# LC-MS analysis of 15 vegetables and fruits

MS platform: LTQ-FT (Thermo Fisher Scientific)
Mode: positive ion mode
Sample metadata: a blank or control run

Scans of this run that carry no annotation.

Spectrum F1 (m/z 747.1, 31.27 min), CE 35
371.4 | 42; 411.1 | 55; 434.8 | 12; 455.6 | 12; 531.1 | 22; 544.5 | 47; 548.6 | 25; 588.0 | 73; 588.8 | 39; 615.1 | 28; 620.7 | 31; 634.0 | 38; 655.0 | 36; 661.1 | 28; 704.7 | 100; 719.8 | 22; 728.4 | 78; 730.5 | 41

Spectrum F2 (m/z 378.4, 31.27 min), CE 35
193.1 | 3; 288.6 | 3; 333.0 | 100; 336.8 | 5; 361.0 | 12

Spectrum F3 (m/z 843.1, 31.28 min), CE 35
467.1 | 9; 491.3 | 17; 717.1 | 40; 757.3 | 64; 787.8 | 8; 800.9 | 20; 813.2 | 15; 820.8 | 15; 824.1 | 98; 825.0 | 17; 825.8 | 20; 830.6 | 100; 843.3 | 44

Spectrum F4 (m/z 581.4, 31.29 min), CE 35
177.0 | 38; 239.0 | 61; 297.7 | 32; 315.3 | 49; 377.3 | 25; 381.6 | 40; 386.9 | 46; 399.5 | 34; 409.2 | 29; 423.0 | 73; 484.8 | 72; 523.5 | 100; 536.7 | 75; 540.1 | 57; 544.6 | 46; 552.9 | 31; 562.4 | 81; 563.7 | 65; 564.4 | 46; 565.3 | 55; 569.6 | 71; 581.5 | 46

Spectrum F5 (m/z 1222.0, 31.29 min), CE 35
347.2 | 5; 646.0 | 4; 665.9 | 3; 667.0 | 4; 766.2 | 4; 778.2 | 18; 780.1 | 3; 843.7 | 4; 855.4 | 5; 866.2 | 7; 877.9 | 18; 878.9 | 11; 890.1 | 11; 938.8 | 3; 957.9 | 3; 970.3 | 4; 978.1 | 30; 978.9 | 9; 990.0 | 94; 991.3 | 5; 1089.4 | 4; 1090.0 | 99; 1090.9 | 20; 1221.9 | 100

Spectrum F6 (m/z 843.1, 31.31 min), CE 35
411.2 | 21; 453.0 | 78; 796.8 | 58; 815.6 | 39; 824.3 | 100; 843.2 | 43

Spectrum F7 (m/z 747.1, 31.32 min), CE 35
308.8 | 26; 398.0 | 27; 415.2 | 33; 475.7 | 36; 521.2 | 31; 530.3 | 22; 564.5 | 92; 576.3 | 19; 661.9 | 24; 678.5 | 53; 693.6 | 17; 701.9 | 29; 704.7 | 22; 711.1 | 85; 729.8 | 18; 735.4 | 100

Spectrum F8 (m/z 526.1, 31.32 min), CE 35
176.8 | 8; 222.2 | 15; 227.3 | 8; 242.9 | 23; 279.0 | 21; 289.3 | 9; 323.0 | 16; 327.0 | 8; 341.3 | 28; 351.5 | 20; 367.0 | 74; 385.3 | 52; 403.4 | 20; 409.2 | 9; 413.9 | 30; 424.5 | 9; 439.8 | 8; 445.5 | 12; 450.7 | 10; 459.2 | 21; 471.8 | 10; 481.0 | 33; 482.0 | 15; 484.6 | 100; 489.1 | 10; 507.4 | 25; 508.3 | 46; 509.2 | 67

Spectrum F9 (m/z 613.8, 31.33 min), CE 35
236.1 | 20; 302.1 | 3; 305.3 | 8; 306.4 | 13; 307.3 | 100; 308.3 | 25; 349.3 | 21; 350.7 | 10; 353.3 | 9; 355.7 | 9; 357.9 | 8; 389.4 | 16; 415.2 | 8; 455.5 | 10; 467.0 | 14; 473.1 | 9; 483.8 | 18; 525.6 | 34; 536.8 | 10; 539.5 | 9; 567.6 | 3; 590.9 | 6; 595.4 | 17; 596.2 | 30; 613.6 | 4

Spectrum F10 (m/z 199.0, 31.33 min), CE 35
66.9 | 24; 68.9 | 49; 71.9 | 25; 80.9 | 41; 81.8 | 12; 82.9 | 87; 86.0 | 19; 92.9 | 31; 93.9 | 20; 94.9 | 47; 96.0 | 16; 96.9 | 96; 99.9 | 25; 106.9 | 54; 108.9 | 25; 110.8 | 100; 114.0 | 38; 121.1 | 34; 123.9 | 12; 124.9 | 16; 128.0 | 21; 139.0 | 18; 143.0 | 15; 153.0 | 11; 157.9 | 76; 163.1 | 21; 171.0 | 12; 181.0 | 43

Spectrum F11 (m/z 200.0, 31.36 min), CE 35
158.8 | 100; 182.0 | 6

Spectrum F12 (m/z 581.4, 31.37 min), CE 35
213.1 | 34; 221.0 | 30; 243.3 | 20; 255.1 | 10; 257.8 | 13; 263.1 | 16; 313.1 | 21; 422.5 | 28; 481.0 | 11; 493.3 | 36; 497.0 | 12; 501.0 | 10; 511.4 | 18; 518.5 | 27; 535.5 | 64; 536.5 | 28; 544.8 | 38; 545.6 | 11; 563.2 | 100; 564.4 | 74; 579.8 | 52

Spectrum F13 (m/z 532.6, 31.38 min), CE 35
187.2 | 4; 282.4 | 100; 283.3 | 15; 313.2 | 6; 362.8 | 4; 432.3 | 4; 472.9 | 8; 485.8 | 7; 491.5 | 4; 502.6 | 4; 504.1 | 6; 514.9 | 3; 515.6 | 5; 532.9 | 17

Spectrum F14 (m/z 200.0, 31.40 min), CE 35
158.8 | 100; 181.9 | 10

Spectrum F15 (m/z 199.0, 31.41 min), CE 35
66.8 | 41; 68.9 | 67; 70.8 | 22; 78.9 | 35; 80.8 | 31; 82.9 | 75; 83.8 | 14; 85.9 | 14; 92.9 | 35; 95.0 | 35; 95.9 | 15; 96.9 | 96; 98.0 | 19; 100.0 | 54; 107.0 | 49; 108.9 | 14; 110.0 | 15; 110.9 | 100; 114.0 | 21; 121.0 | 76; 122.1 | 14; 124.9 | 41; 127.9 | 30; 156.1 | 21; 157.9 | 99; 163.2 | 19; 170.9 | 38; 181.0 | 46

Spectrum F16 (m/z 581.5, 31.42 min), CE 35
221.0 | 13; 231.2 | 23; 254.9 | 24; 257.4 | 16; 275.6 | 33; 279.3 | 15; 293.0 | 24; 374.6 | 100; 399.3 | 21; 470.7 | 15; 497.9 | 15; 516.5 | 18; 519.8 | 20; 539.9 | 55; 543.5 | 27; 546.0 | 60; 563.3 | 59; 565.6 | 59

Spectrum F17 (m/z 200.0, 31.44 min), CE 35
158.8 | 100; 181.9 | 4

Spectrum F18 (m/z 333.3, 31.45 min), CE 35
105.0 | 9; 116.9 | 45; 125.1 | 8; 131.0 | 6; 135.0 | 8; 139.1 | 18; 140.9 | 24; 149.1 | 5; 151.0 | 5; 159.2 | 4; 174.9 | 10; 193.0 | 100; 198.4 | 18; 199.1 | 12; 227.2 | 11; 246.2 | 7; 254.9 | 12; 256.9 | 23; 270.4 | 7; 274.9 | 7; 286.7 | 9; 289.4 | 8; 291.9 | 33; 296.9 | 6; 301.2 | 7; 305.0 | 8; 314.5 | 5; 315.2 | 40

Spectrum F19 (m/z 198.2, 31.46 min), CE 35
66.9 | 18; 68.9 | 53; 70.9 | 13; 71.9 | 12; 78.9 | 21; 80.9 | 48; 82.9 | 69; 85.9 | 11; 92.9 | 44; 94.8 | 49; 96.9 | 100; 99.9 | 35; 104.9 | 9; 106.4 | 17; 107.1 | 34; 110.9 | 38; 114.0 | 20; 121.0 | 45; 124.1 | 11; 125.0 | 20; 128.0 | 40; 139.0 | 17; 142.1 | 11; 156.1 | 19; 157.0 | 10; 163.0 | 14; 180.0 | 24; 181.2 | 12

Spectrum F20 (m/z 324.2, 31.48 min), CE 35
268.1 | 100

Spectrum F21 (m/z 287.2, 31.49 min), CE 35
107.2 | 13; 119.0 | 21; 124.9 | 17; 131.0 | 8; 137.1 | 12; 148.9 | 28; 163.1 | 35; 172.9 | 20; 175.0 | 20; 177.1 | 22; 191.1 | 14; 195.0 | 12; 198.2 | 10; 199.1 | 30; 208.7 | 8; 213.2 | 13; 215.2 | 11; 222.8 | 10; 225.0 | 43; 227.1 | 20; 231.2 | 12; 245.2 | 17; 246.1 | 18; 249.9 | 8; 251.1 | 21; 259.3 | 12; 269.2 | 100; 270.1 | 11

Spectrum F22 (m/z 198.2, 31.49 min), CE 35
66.9 | 22; 68.9 | 56; 70.8 | 21; 71.9 | 18; 78.9 | 22; 80.9 | 63; 82.9 | 100; 84.9 | 12; 85.8 | 21; 92.9 | 41; 94.9 | 71; 96.0 | 14; 96.9 | 93; 99.9 | 51; 106.9 | 76; 109.0 | 24; 111.0 | 41; 114.0 | 30; 120.9 | 67; 125.0 | 23; 128.0 | 38; 134.9 | 11; 139.1 | 19; 156.0 | 16; 156.9 | 11; 163.1 | 16; 180.0 | 17; 181.0 | 17

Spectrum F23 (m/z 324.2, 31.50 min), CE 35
213.0 | 3; 268.1 | 30; 269.1 | 100; 307.1 | 6

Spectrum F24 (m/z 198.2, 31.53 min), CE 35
66.8 | 10; 68.9 | 45; 70.8 | 7; 71.9 | 15; 78.9 | 13; 80.9 | 57; 82.9 | 91; 85.1 | 9; 85.9 | 13; 92.9 | 34; 94.9 | 47; 97.0 | 100; 99.9 | 23; 104.8 | 7; 106.0 | 9; 107.0 | 40; 109.1 | 14; 110.9 | 38; 114.0 | 26; 121.0 | 52; 125.0 | 21; 128.1 | 21; 135.0 | 13; 139.0 | 8; 156.0 | 13; 156.8 | 8; 163.2 | 10; 180.1 | 18

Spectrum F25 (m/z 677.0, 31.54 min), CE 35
365.4 | 39; 438.2 | 54; 510.4 | 72; 587.1 | 53; 607.8 | 81; 619.3 | 19; 632.0 | 48; 632.7 | 31; 633.4 | 95; 635.3 | 79; 636.7 | 29; 658.9 | 100; 659.7 | 47

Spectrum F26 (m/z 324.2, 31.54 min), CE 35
213.2 | 3; 268.1 | 35; 269.2 | 100

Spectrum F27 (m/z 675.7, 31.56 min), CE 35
261.0 | 80; 267.1 | 40; 353.0 | 13; 368.7 | 17; 380.4 | 29; 451.1 | 16; 460.4 | 12; 468.4 | 54; 478.1 | 18; 490.3 | 42; 587.8 | 13; 608.2 | 82; 623.9 | 48; 657.4 | 100; 658.1 | 31

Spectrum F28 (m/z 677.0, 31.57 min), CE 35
325.1 | 47; 349.3 | 22; 477.5 | 56; 512.9 | 48; 612.9 | 69; 617.9 | 63; 632.0 | 44; 658.5 | 99; 660.1 | 100; 661.6 | 51; 668.6 | 60

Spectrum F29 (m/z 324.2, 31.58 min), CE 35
213.0 | 4; 268.1 | 31; 269.2 | 100; 307.0 | 4

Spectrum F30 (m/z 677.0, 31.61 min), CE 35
306.2 | 16; 411.5 | 35; 429.2 | 48; 523.7 | 31; 593.7 | 22; 623.8 | 10; 657.9 | 17; 659.1 | 11; 660.5 | 100; 666.1 | 39; 667.7 | 18; 675.4 | 32; 677.2 | 35

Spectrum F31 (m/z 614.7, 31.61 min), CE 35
245.1 | 49; 266.1 | 33; 306.8 | 64; 307.5 | 100; 308.4 | 28; 309.4 | 12; 323.2 | 29; 371.1 | 14; 389.9 | 48; 410.9 | 36; 456.5 | 9; 497.1 | 12; 500.7 | 34; 503.8 | 13; 534.9 | 30; 539.2 | 33; 555.3 | 23; 567.9 | 24; 569.7 | 14; 577.8 | 17; 578.9 | 30; 579.6 | 11; 595.3 | 32; 596.0 | 28; 597.3 | 8

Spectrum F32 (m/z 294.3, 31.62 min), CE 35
249.1 | 100; 252.8 | 8; 253.9 | 4; 270.9 | 5; 276.0 | 7

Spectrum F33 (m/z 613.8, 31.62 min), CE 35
265.3 | 17; 288.4 | 20; 305.3 | 100; 306.2 | 54; 307.4 | 61; 308.2 | 21; 309.4 | 41; 314.9 | 6; 349.5 | 17; 367.2 | 21; 370.8 | 17; 409.4 | 10; 413.3 | 43; 415.1 | 13; 455.1 | 44; 473.0 | 22; 541.4 | 30; 557.8 | 12; 566.9 | 18; 567.6 | 31; 568.7 | 12; 570.5 | 31; 579.2 | 8; 593.3 | 19; 595.8 | 84; 599.5 | 37; 601.1 | 37; 613.4 | 42

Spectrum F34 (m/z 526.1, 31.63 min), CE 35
175.0 | 51; 177.2 | 83; 221.2 | 41; 265.8 | 16; 267.3 | 18; 269.7 | 20; 283.1 | 35; 287.1 | 9; 308.9 | 26; 323.1 | 61; 327.3 | 29; 366.9 | 97; 385.4 | 91; 412.9 | 12; 470.4 | 20; 480.7 | 91; 484.7 | 29; 497.2 | 21; 507.5 | 77; 508.5 | 100; 509.2 | 84; 510.1 | 73; 514.1 | 56; 515.4 | 60; 525.8 | 59

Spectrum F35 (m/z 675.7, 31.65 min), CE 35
395.8 | 21; 542.2 | 78; 543.5 | 68; 614.1 | 43; 621.7 | 50; 629.4 | 18; 630.3 | 100; 638.9 | 51; 646.8 | 56; 658.6 | 60

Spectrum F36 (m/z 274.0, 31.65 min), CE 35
94.9 | 30; 106.9 | 17; 109.1 | 30; 121.0 | 15; 122.9 | 13; 138.0 | 36; 147.9 | 18; 149.1 | 62; 150.1 | 26; 163.1 | 66; 164.3 | 29; 175.1 | 25; 177.1 | 83; 184.9 | 19; 189.1 | 35; 190.2 | 23; 201.2 | 20; 203.0 | 85; 215.0 | 17; 217.2 | 76; 231.9 | 42; 232.9 | 37; 244.1 | 17; 250.9 | 15; 255.3 | 91; 256.3 | 100; 257.3 | 14; 258.2 | 18

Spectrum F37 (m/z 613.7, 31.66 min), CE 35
209.4 | 31; 227.4 | 20; 249.1 | 39; 264.9 | 42; 307.4 | 75; 308.4 | 22; 310.2 | 24; 313.4 | 19; 330.5 | 22; 331.5 | 15; 371.3 | 72; 381.1 | 13; 398.1 | 22; 415.5 | 15; 455.5 | 29; 456.2 | 18; 456.8 | 58; 527.0 | 79; 538.2 | 14; 566.2 | 65; 567.9 | 15; 569.6 | 57; 573.3 | 20; 578.8 | 15; 583.0 | 50; 583.7 | 100; 596.1 | 88; 597.0 | 55

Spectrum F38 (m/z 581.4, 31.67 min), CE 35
238.9 | 10; 321.0 | 9; 325.4 | 5; 387.1 | 15; 393.3 | 9; 503.1 | 8; 535.7 | 24; 536.5 | 9; 539.7 | 40; 549.5 | 6; 552.6 | 30; 558.6 | 5; 563.1 | 100; 564.4 | 33; 581.4 | 12

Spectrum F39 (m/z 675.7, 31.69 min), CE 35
257.4 | 43; 265.1 | 18; 350.4 | 28; 392.6 | 22; 468.1 | 79; 591.8 | 100; 594.2 | 21; 609.0 | 29; 621.5 | 42; 631.1 | 29; 631.7 | 52; 639.6 | 13; 656.3 | 12; 657.1 | 77

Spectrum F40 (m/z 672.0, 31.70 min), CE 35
348.9 | 46; 410.8 | 10; 415.3 | 32; 455.0 | 50; 465.5 | 15; 473.4 | 73; 513.2 | 25; 558.7 | 29; 577.8 | 100; 600.2 | 7; 625.7 | 16; 628.4 | 24; 631.1 | 36; 652.7 | 24; 653.8 | 28; 671.7 | 16

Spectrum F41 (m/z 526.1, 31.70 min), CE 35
163.1 | 28; 176.9 | 12; 220.9 | 26; 283.0 | 6; 293.5 | 19; 327.4 | 27; 329.3 | 5; 341.2 | 4; 367.2 | 62; 369.3 | 15; 385.3 | 32; 411.4 | 10; 416.9 | 9; 438.0 | 13; 463.3 | 28; 479.5 | 13; 480.5 | 21; 481.8 | 13; 484.8 | 15; 490.1 | 26; 498.3 | 16; 502.2 | 9; 507.9 | 100; 509.2 | 18; 510.7 | 7; 517.0 | 25

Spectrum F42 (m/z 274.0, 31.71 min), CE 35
109.0 | 18; 122.9 | 25; 137.0 | 15; 145.1 | 20; 147.3 | 26; 149.1 | 34; 150.0 | 14; 160.7 | 13; 163.1 | 44; 164.0 | 11; 171.1 | 12; 175.1 | 13; 177.1 | 55; 189.2 | 18; 191.2 | 24; 200.0 | 9; 201.2 | 27; 202.1 | 20; 203.1 | 22; 204.3 | 19; 213.0 | 10; 217.2 | 85; 232.2 | 9; 233.0 | 70; 245.0 | 13; 246.1 | 9; 255.1 | 24; 256.0 | 100

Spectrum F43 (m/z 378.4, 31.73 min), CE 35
184.0 | 3; 333.1 | 100; 336.9 | 7; 360.1 | 7; 361.0 | 6

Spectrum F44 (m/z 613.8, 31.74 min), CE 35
177.1 | 4; 221.3 | 7; 237.5 | 6; 264.9 | 15; 306.3 | 58; 307.4 | 95; 308.2 | 17; 309.0 | 8; 315.4 | 14; 336.9 | 4; 356.1 | 7; 357.3 | 12; 415.3 | 37; 427.2 | 15; 455.4 | 28; 466.2 | 20; 473.5 | 27; 484.1 | 10; 500.3 | 11; 523.1 | 8; 568.8 | 7; 572.5 | 100; 577.5 | 12; 597.3 | 15; 604.9 | 43; 613.8 | 42

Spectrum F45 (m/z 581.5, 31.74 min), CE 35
223.2 | 27; 299.1 | 21; 307.1 | 12; 313.0 | 40; 370.8 | 25; 423.3 | 69; 437.0 | 16; 449.4 | 39; 452.0 | 29; 466.1 | 23; 506.7 | 28; 535.6 | 20; 538.8 | 25; 539.6 | 22; 563.1 | 100; 563.7 | 21; 571.6 | 26; 581.5 | 24

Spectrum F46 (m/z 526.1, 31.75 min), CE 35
167.1 | 7; 169.2 | 9; 175.2 | 8; 177.1 | 27; 221.1 | 21; 229.9 | 12; 239.0 | 7; 258.0 | 11; 287.2 | 12; 290.9 | 12; 309.1 | 43; 310.8 | 26; 327.1 | 16; 366.9 | 34; 368.3 | 14; 385.3 | 8; 416.7 | 22; 432.4 | 6; 452.1 | 19; 480.9 | 16; 485.0 | 18; 499.2 | 10; 507.1 | 32; 508.3 | 28; 509.3 | 100; 512.4 | 23

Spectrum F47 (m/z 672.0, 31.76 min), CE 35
220.7 | 30; 265.2 | 19; 299.1 | 27; 331.3 | 13; 354.0 | 23; 365.3 | 77; 373.4 | 26; 415.2 | 20; 454.9 | 61; 455.5 | 70; 513.4 | 29; 516.3 | 48; 531.7 | 23; 628.7 | 100; 633.7 | 13; 636.0 | 51; 655.1 | 25; 671.6 | 22

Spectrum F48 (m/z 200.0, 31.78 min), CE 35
158.9 | 100; 182.0 | 7

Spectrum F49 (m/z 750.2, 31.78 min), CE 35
454.4 | 64; 608.5 | 59; 641.8 | 32; 694.1 | 91; 703.5 | 50; 734.9 | 36; 750.4 | 100

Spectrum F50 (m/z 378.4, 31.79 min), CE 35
116.9 | 5; 145.1 | 6; 192.9 | 5; 307.5 | 6; 308.3 | 5; 315.4 | 3; 332.4 | 13; 333.2 | 100; 336.9 | 6; 338.1 | 3; 354.8 | 3; 360.8 | 35; 363.9 | 3

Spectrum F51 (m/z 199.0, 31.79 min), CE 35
66.8 | 23; 68.9 | 47; 70.9 | 20; 71.8 | 18; 74.0 | 16; 79.0 | 18; 80.9 | 36; 82.9 | 91; 83.9 | 35; 92.9 | 40; 95.0 | 48; 96.9 | 83; 98.0 | 24; 99.9 | 23; 107.0 | 67; 108.0 | 20; 110.9 | 100; 114.0 | 48; 120.9 | 38; 122.0 | 17; 124.9 | 21; 128.1 | 39; 129.1 | 19; 156.9 | 27; 157.9 | 67; 171.0 | 23; 180.5 | 26; 181.1 | 50
